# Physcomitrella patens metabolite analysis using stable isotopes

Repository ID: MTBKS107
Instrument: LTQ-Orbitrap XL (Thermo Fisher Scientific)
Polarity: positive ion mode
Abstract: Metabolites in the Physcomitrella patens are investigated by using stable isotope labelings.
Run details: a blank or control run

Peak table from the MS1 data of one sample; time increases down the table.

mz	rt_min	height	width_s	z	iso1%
354.874	7.73	3.6e3	59	-	-
238.977	7.73	3.5e3	28	-	-
578.497	7.73	3.3e3	20	-	-
453.258	7.77	1.4e4	211	-	-
149.961	7.77	8.4e3	26	-	-
202.180	7.77	6.8e3	62	-	-
272.222	7.77	3.4e3	13	-	-
876.272	7.77	3.3e3	33	-	-
777.418	7.81	1.7e4	90	-	-
204.985	7.81	1.4e4	150	-	-
276.897	7.81	6.4e3	57	-	-
232.973	7.81	4.6e3	95	-	-
350.916	7.81	4.2e3	132	-	-
604.152	7.81	3.6e3	49	-	-
309.889	7.81	3.6e3	65	-	-
255.004	7.81	3.5e3	28	-	-
401.217	7.81	3.3e3	36	-	-
303.884	7.85	1.2e4	49	-	-
469.080	7.85	5.6e3	93	-	-
685.187	7.85	5.4e3	162	-	-
194.042	7.85	5.2e3	147	-	-
102.128	7.85	4.8e3	97	-	-
237.012	7.85	4.7e3	92	-	-
560.318	7.85	4.5e3	98	-	-
395.901	7.85	4.4e3	126	-	-
272.186	7.85	3.8e3	138	-	-
279.126	7.85	3.5e3	70	-	-
232.984	7.90	1.3e4	31	-	-
232.976	7.90	1.2e4	26	-	-
195.084	7.90	1.1e4	21	-	-
386.034	7.90	9.2e3	320	-	-
141.957	7.90	6.3e3	26	-	-
241.216	7.90	6.1e3	557	-	-
259.050	7.90	3.3e3	62	-	-
202.144	7.90	3.3e3	267	-	-
332.905	7.94	4.6e3	150	-	-
456.919	7.94	4.0e3	282	-	-
342.300	7.94	3.4e3	162	-	-
176.972	7.98	3.6e3	57	-	-
175.090	7.98	3.2e3	93	-	-
159.006	7.98	3.2e3	28	-	-
198.144	8.03	5.3e3	36	-	-
187.959	8.03	4.8e3	23	-	-
525.092	8.03	3.4e3	90	-	-
302.896	8.03	3.2e3	85	-	-
256.235	8.03	3.2e3	28	-	-
159.102	8.07	5.2e3	381	-	-
176.959	8.07	5.1e3	287	-	-
205.108	8.07	3.8e3	16	-	-
293.038	8.07	3.4e3	44	-	-
234.947	8.11	4.5e3	245	-	-
187.016	8.11	3.8e3	41	-	-
283.017	8.11	3.2e3	39	-	-
176.927	8.16	4.6e3	214	-	-
258.206	8.20	3.7e3	324	-	-
272.222	8.24	4.0e3	451	-	-
130.008	8.24	3.9e3	121	-	-
131.070	8.29	3.5e3	26	-	-
151.112	8.33	4.2e3	318	-	-
242.035	8.33	3.9e3	116	-	-
338.254	8.33	3.7e3	21	-	-
268.176	8.33	3.6e3	26	-	-
198.144	8.37	5.8e3	88	-	-
330.007	8.37	3.3e3	54	-	-
141.091	8.42	6.2e3	368	-	-
242.175	8.42	3.7e3	142	-	-
195.085	8.50	1.6e4	10	-	-
208.980	8.50	5.1e3	297	-	-
578.436	8.54	3.8e3	26	-	-
723.380	8.54	3.8e3	47	-	-
280.007	8.59	4.3e3	21	-	-
237.150	8.72	1.6e4	160	-	-
555.175	8.72	3.2e3	111	-	-
153.091	8.72	3.2e3	54	-	-
304.183	8.76	4.3e3	459	-	-
155.003	8.80	3.4e3	129	-	-
195.083	8.85	6.4e3	52	-	-
229.032	8.85	4.6e3	339	-	-
383.908	8.89	4.2e3	178	-	-
154.131	8.89	3.2e3	57	-	-
194.941	8.93	1.2e4	264	-	-
232.985	8.93	7.7e3	65	-	-
187.959	8.93	4.5e3	26	-	-
315.093	8.93	3.3e3	23	-	-
615.327	8.98	3.2e3	101	-	-
269.061	9.02	3.4e3	34	-	-
276.217	9.02	3.3e3	54	-	-
232.154	9.06	8.3e3	625	-	-
310.016	9.06	7.5e3	912	-	-
281.248	9.06	4.3e3	803	-	-
438.349	9.06	3.5e3	163	-	-
137.133	9.11	8.0e3	351	-	-
185.117	9.11	5.6e3	227	-	-
443.215	9.11	5.4e3	372	-	-
195.093	9.11	5.4e3	54	-	-
189.962	9.11	4.3e3	160	-	-
578.433	9.11	3.2e3	21	-	-
176.930	9.19	5.1e3	331	-	-
187.959	9.19	4.6e3	15	-	-
149.940	9.19	3.9e3	256	-	-
